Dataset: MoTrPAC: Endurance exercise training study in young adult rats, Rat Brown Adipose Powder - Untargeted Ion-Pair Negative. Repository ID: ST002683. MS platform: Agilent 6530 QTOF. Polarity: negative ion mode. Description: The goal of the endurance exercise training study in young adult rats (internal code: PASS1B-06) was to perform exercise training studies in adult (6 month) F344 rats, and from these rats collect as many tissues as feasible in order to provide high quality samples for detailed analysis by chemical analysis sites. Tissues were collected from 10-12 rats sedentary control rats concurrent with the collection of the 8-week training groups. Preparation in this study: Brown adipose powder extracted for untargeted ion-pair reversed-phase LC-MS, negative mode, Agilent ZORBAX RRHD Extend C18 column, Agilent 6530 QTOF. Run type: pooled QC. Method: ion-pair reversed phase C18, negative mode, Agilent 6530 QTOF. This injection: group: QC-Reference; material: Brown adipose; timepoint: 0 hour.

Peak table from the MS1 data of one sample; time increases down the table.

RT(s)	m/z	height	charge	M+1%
108	481.991	3.9e3	-	-
108	559.068	3.8e3	-	-
108	546.024	3.8e3	-	-
108	512.025	3.3e3	-	-
108	393.049	2.7e3	-	-
108	577.040	2.6e3	-	-
108	681.966	2.4e3	-	-
108	430.024	2.1e3	-	-
108	415.033	1.9e3	-	-
109	464.020	5.1e3	-	-
109	395.062	5.1e3	-	-
109	477.065	4.8e3	-	-
109	570.014	4.8e3	1	35
109	312.051	4.2e3	-	-
109	375.134	4.0e3	-	-
109	565.992	3.2e3	1	57
109	605.984	2.9e3	-	-
109	263.986	2.5e3	-	-
109	328.106	2.4e3	-	-
109	517.958	2.4e3	-	-
109	413.033	2.4e3	-	-
109	409.018	2.2e3	-	-
109	495.036	2.2e3	-	-
109	483.083	2.2e3	-	-
109	652.015	2.1e3	-	-
109	641.070	2.1e3	-	-
109	647.996	2.0e3	-	-
109	659.043	2.0e3	-	-
109	482.078	2.0e3	-	-
109	523.977	2.0e3	-	-
110	488.012	6.1e3	-	-
110	406.008	5.6e3	-	-
110	552.042	5.5e3	1	43
110	563.996	4.5e3	-	-
110	312.049	4.1e3	-	-
110	645.999	3.4e3	-	-
110	628.027	2.9e3	-	-
110	476.056	2.8e3	-	-
110	286.104	2.8e3	-	-
110	599.963	2.3e3	-	-
110	116.972	2.2e3	-	-
110	506.006	2.0e3	-	-
110	663.978	1.9e3	-	-
110	661.041	1.8e3	-	-
111	634.045	2.7e3	-	-
111	710.031	2.3e3	-	-
111	728.002	2.2e3	-	-
111	206.010	2.1e3	-	-
111	93.046	1.8e3	-	-
112	588.010	2.9e3	-	-
112	146.966	2.8e3	-	-
112	410.940	2.2e3	-	-
112	594.030	2.0e3	-	-
112	496.957	1.9e3	-	-
113	143.991	4.5e3	-	-
113	223.020	3.3e3	-	-
113	475.971	2.7e3	-	-
113	245.034	2.4e3	-	-
113	659.947	2.2e3	-	-
114	61.989	3.0e3	-	-
114	641.971	2.4e3	-	-
114	396.975	1.8e3	-	-
115	387.027	6.5e3	-	-
115	374.927	3.5e3	-	-
115	450.924	2.5e3	-	-
116	434.950	5.6e3	1	33
116	658.943	3.8e3	-	-
116	552.886	3.2e3	-	-
116	698.931	2.8e3	-	-
116	600.959	2.6e3	-	-
116	578.938	2.4e3	-	-
116	376.922	2.1e3	-	-
116	393.969	1.9e3	-	-
116	234.866	1.8e3	-	-
117	598.957	4.6e3	-	-
117	469.031	3.4e3	-	-
117	382.012	3.2e3	-	-
117	662.986	3.0e3	-	-
117	594.935	2.7e3	-	-
117	370.921	2.4e3	-	-
117	440.966	2.0e3	-	-
118	680.961	2.8e3	-	-
118	716.955	2.4e3	-	-
118	456.932	2.0e3	-	-
118	740.943	1.9e3	-	-
118	542.914	1.9e3	-	-
118	622.927	1.8e3	-	-
119	656.954	4.7e3	-	-
119	505.000	4.7e3	-	-
119	644.988	3.4e3	-	-
119	494.938	3.3e3	-	-
119	650.933	2.5e3	-	-
119	210.923	2.5e3	-	-
119	785.007	2.3e3	-	-
119	639.975	2.2e3	-	-
119	435.963	2.0e3	-	-
119	554.971	2.0e3	-	-
120	305.024	6.4e3	-	-
120	482.983	6.1e3	-	-
120	416.976	6.0e3	-	-
120	576.941	4.9e3	-	-
120	378.904	3.7e3	-	-
120	450.919	3.2e3	-	-
120	334.975	2.7e3	-	-
120	634.888	2.6e3	-	-
120	700.923	2.3e3	-	-
120	572.840	2.1e3	-	-
120	438.968	2.0e3	-	-
120	530.913	1.9e3	-	-
120	432.946	1.9e3	-	-
120	654.947	1.9e3	-	-
120	772.914	1.8e3	-	-
121	621.001	7.8e3	-	-
121	217.854	3.6e3	-	-
121	550.890	3.5e3	-	-
121	436.946	3.3e3	-	-
121	614.983	3.1e3	-	-
121	352.946	2.7e3	-	-
121	722.973	2.6e3	-	-
121	399.984	2.5e3	-	-
121	412.934	2.3e3	-	-
121	315.002	2.3e3	-	-
121	452.920	2.3e3	-	-
121	540.005	2.2e3	-	-
121	590.940	2.1e3	-	-
121	293.020	1.9e3	-	-
121	678.949	1.9e3	-	-
121	694.915	1.9e3	-	-
121	774.917	1.9e3	-	-
121	376.926	1.8e3	-	-
122	562.988	6.7e3	-	-
122	558.968	6.4e3	-	-
122	510.935	6.0e3	-	-
122	580.983	5.3e3	-	-
122	592.938	4.6e3	1	37
122	614.923	4.4e3	-	-
122	714.959	4.3e3	-	-
122	532.924	4.2e3	-	-
122	616.923	4.0e3	-	-
122	632.956	3.6e3	-	-
122	732.934	3.5e3	-	-
122	332.976	3.2e3	-	-
122	536.906	3.0e3	-	-
122	632.889	2.8e3	-	-
122	802.975	2.8e3	-	-
122	608.916	2.6e3	-	-
122	472.864	2.4e3	-	-
122	436.076	2.3e3	-	-
122	692.912	2.3e3	-	-
122	416.939	2.3e3	-	-
122	514.952	2.2e3	-	-
122	232.975	2.1e3	-	-
122	252.969	2.1e3	-	-
122	540.988	2.0e3	-	-
122	690.913	1.9e3	-	-
122	838.940	1.9e3	-	-
122	756.940	1.9e3	-	-
123	498.983	6.6e3	-	-
123	476.965	6.5e3	-	-
123	640.970	4.8e3	-	-
123	492.953	4.5e3	-	-
123	703.004	4.2e3	-	-
123	340.994	3.9e3	-	-
123	250.972	2.7e3	-	-
123	738.957	2.6e3	-	-
123	511.948	2.5e3	-	-
123	618.918	2.5e3	-	-
123	478.882	2.5e3	-	-
123	696.923	2.4e3	-	-
123	578.948	2.4e3	-	-
123	610.908	2.3e3	-	-
123	496.966	2.3e3	-	-
123	600.954	2.3e3	-	-
123	490.965	2.3e3	-	-
123	636.880	2.2e3	-	-
123	762.963	2.0e3	-	-
123	672.941	1.8e3	-	-
124	574.951	6.3e3	1	32
124	422.997	6.3e3	-	-
124	516.954	6.0e3	-	-
124	720.975	5.1e3	-	-
124	397.003	4.7e3	-	-
124	627.018	4.5e3	-	-
124	135.031	4.4e3	-	-
124	296.900	4.1e3	-	-
124	394.962	3.8e3	-	-
124	534.920	3.5e3	-	-
124	554.874	2.8e3	1	50
124	321.019	2.6e3	-	-
124	314.872	2.5e3	-	-
124	478.989	2.4e3	-	-
124	652.928	2.4e3	-	-
124	714.890	2.3e3	-	-
124	612.903	2.1e3	1	57
124	634.952	2.1e3	-	-
124	628.877	1.9e3	-	-
124	554.983	1.8e3	-	-
124	630.879	1.8e3	-	-
125	368.922	3.6e3	-	-
125	414.976	3.5e3	-	-
125	464.015	3.4e3	-	-
125	396.876	3.4e3	-	-
125	587.002	3.2e3	-	-
125	564.987	3.2e3	-	-
125	674.940	3.1e3	-	-
125	734.930	3.0e3	1	46
125	512.931	2.9e3	-	-
125	696.987	2.7e3	-	-
125	428.932	2.5e3	-	-
125	528.904	2.5e3	-	-
125	798.951	2.3e3	-	-
125	474.859	2.2e3	-	-
125	596.958	2.1e3	-	-
125	790.886	2.1e3	-	-
125	710.883	2.0e3	1	66
125	878.964	2.0e3	-	-
125	546.017	2.0e3	-	-
126	318.976	4.5e3	-	-
126	796.960	3.5e3	-	-
126	460.908	3.4e3	-	-
126	518.951	3.2e3	-	-
126	550.954	2.4e3	-	-
126	572.961	2.4e3	-	-
126	778.988	2.3e3	-	-
126	816.929	2.3e3	-	-
126	403.020	2.0e3	-	-
127	657.951	2.1e3	-	-
127	709.024	1.9e3	-	-
127	622.002	1.9e3	-	-
128	270.942	2.5e3	-	-
128	553.970	2.0e3	-	-
129	442.040	4.1e3	-	-
129	366.057	2.5e3	-	-
129	438.032	2.4e3	-	-
129	524.042	2.4e3	-	-
129	460.012	2.3e3	-	-
130	420.059	6.3e3	-	-
130	540.106	4.1e3	-	-
130	502.060	2.9e3	-	-
130	347.086	2.2e3	-	-
130	395.972	2.0e3	-	-
131	262.070	6.5e3	1	21
131	497.152	4.8e3	-	-
131	573.136	3.2e3	-	-
131	378.010	3.0e3	-	-
131	473.062	2.5e3	-	-
131	284.051	2.4e3	-	-
131	531.087	2.0e3	-	-
131	622.111	1.8e3	-	-
132	491.132	6.2e3	-	-
132	459.119	4.9e3	1	30
132	356.029	4.3e3	-	-
132	568.226	3.9e3	-	-
132	392.152	3.3e3	-	-
132	429.098	3.0e3	-	-
132	509.104	2.8e3	-	-
132	519.133	2.2e3	-	-
132	405.105	2.2e3	-	-
132	525.064	1.8e3	-	-
132	421.165	1.8e3	-	-
133	383.126	7.1e3	-	-
133	289.184	7.0e3	-	-
133	409.129	6.4e3	1	30
133	415.148	6.2e3	1	20
133	283.164	6.2e3	-	-
133	189.097	6.0e3	-	-
133	486.221	4.9e3	-	-
133	339.164	4.8e3	-	-
133	536.210	3.5e3	-	-
133	436.243	2.9e3	-	-
133	449.082	2.8e3	-	-
133	310.151	2.7e3	-	-
133	360.131	2.7e3	-	-
133	417.063	2.7e3	-	-
133	480.203	2.6e3	-	-
133	518.246	2.5e3	-	-
133	492.239	2.2e3	-	-
133	344.072	2.2e3	-	-
133	511.103	2.2e3	-	-
133	354.083	2.2e3	-	-
133	694.198	2.2e3	-	-
133	517.136	2.0e3	-	-
133	594.229	2.0e3	-	-
133	498.170	1.9e3	-	-
133	618.215	1.9e3	-	-
133	586.191	1.9e3	-	-
133	358.027	1.8e3	-	-
134	359.150	5.9e3	-	-
134	427.101	3.1e3	-	-
134	562.206	2.7e3	-	-
134	342.173	2.6e3	-	-
134	612.192	2.6e3	-	-
134	600.248	2.4e3	-	-
134	513.111	2.2e3	-	-
134	687.166	2.0e3	-	-
134	644.210	1.8e3	-	-
134	523.054	1.8e3	-	-
134	482.009	1.8e3	-	-
135	304.103	2.9e3	-	-
135	530.185	2.5e3	-	-
135	549.047	2.1e3	-	-
135	543.127	1.9e3	-	-
136	555.066	1.9e3	-	-
137	656.948	2.2e3	-	-
137	678.029	2.0e3	-	-
138	492.947	2.6e3	-	-
138	598.959	1.8e3	-	-
139	710.047	3.8e3	1	46
139	720.980	2.3e3	-	-
139	455.995	2.1e3	-	-
139	396.875	2.1e3	-	-
139	435.962	2.0e3	-	-
139	511.953	1.9e3	-	-
140	628.044	4.8e3	-	-
140	634.064	3.8e3	-	-
140	554.056	2.6e3	-	-
140	692.078	2.4e3	-	-
140	558.077	2.3e3	-	-
140	630.042	2.2e3	-	-
140	434.015	2.1e3	-	-
140	670.034	1.9e3	-	-
141	458.102	7.2e3	-	-
141	546.041	5.6e3	-	-
141	616.092	4.0e3	-	-
141	528.069	3.8e3	-	-
141	308.046	3.3e3	-	-
141	610.072	2.9e3	-	-
141	588.031	2.6e3	-	-
141	570.054	2.0e3	-	-
141	478.076	1.9e3	-	-
142	705.136	4.0e3	1	44
142	611.180	3.6e3	-	-
142	476.076	3.1e3	-	-
142	687.164	3.0e3	-	-
142	382.119	3.0e3	-	-
142	467.048	2.7e3	-	-
142	647.156	2.6e3	-	-
142	646.019	2.5e3	-	-
142	681.144	2.4e3	-	-
142	852.191	2.1e3	-	-
142	659.098	2.0e3	-	-
142	716.067	2.0e3	-	-
142	418.078	1.9e3	-	-
143	605.161	6.2e3	-	-
143	505.087	5.1e3	-	-
143	676.234	4.2e3	-	-
143	700.225	4.0e3	-	-
143	629.153	3.8e3	-	-
143	312.069	3.5e3	-	-
143	699.117	3.3e3	-	-
143	689.295	3.3e3	-	-
143	776.210	3.2e3	-	-
143	523.059	3.1e3	-	-
143	535.197	3.0e3	-	-
143	688.184	2.2e3	-	-
143	701.108	2.2e3	-	-
143	758.237	2.2e3	-	-
143	221.085	2.1e3	-	-
143	310.151	2.1e3	-	-
143	553.073	2.1e3	-	-
143	693.186	2.1e3	-	-
143	636.060	2.0e3	-	-
143	735.080	2.0e3	-	-
143	670.215	2.0e3	-	-
143	523.261	1.9e3	-	-
143	752.218	1.9e3	-	-
143	629.045	1.8e3	-	-
144	589.320	7.5e3	1	28
144	459.125	7.2e3	1	24
144	465.146	7.0e3	-	-
144	536.218	6.4e3	-	-
144	453.192	6.2e3	-	-
144	530.197	6.1e3	1	25
144	612.203	5.7e3	1	33
144	595.338	5.6e3	-	-
144	671.323	5.6e3	-	-
144	215.065	5.5e3	-	-
144	618.222	5.3e3	-	-
144	446.066	5.0e3	-	-
144	402.160	4.4e3	-	-
144	576.160	4.3e3	-	-
144	429.103	4.3e3	-	-
144	617.112	4.1e3	-	-
144	606.270	4.1e3	-	-
144	448.191	3.9e3	-	-
144	246.028	3.8e3	-	-
144	753.327	3.7e3	-	-
144	535.108	3.6e3	-	-
144	677.342	3.5e3	-	-
144	583.299	3.5e3	-	-
144	517.038	3.5e3	-	-
144	665.304	3.5e3	-	-
144	683.272	3.2e3	-	-
144	448.281	3.2e3	-	-
144	747.307	3.2e3	-	-
144	607.291	3.1e3	-	-
144	742.397	2.9e3	-	-
144	765.278	2.8e3	-	-
144	582.180	2.6e3	-	-
144	542.238	2.6e3	-	-
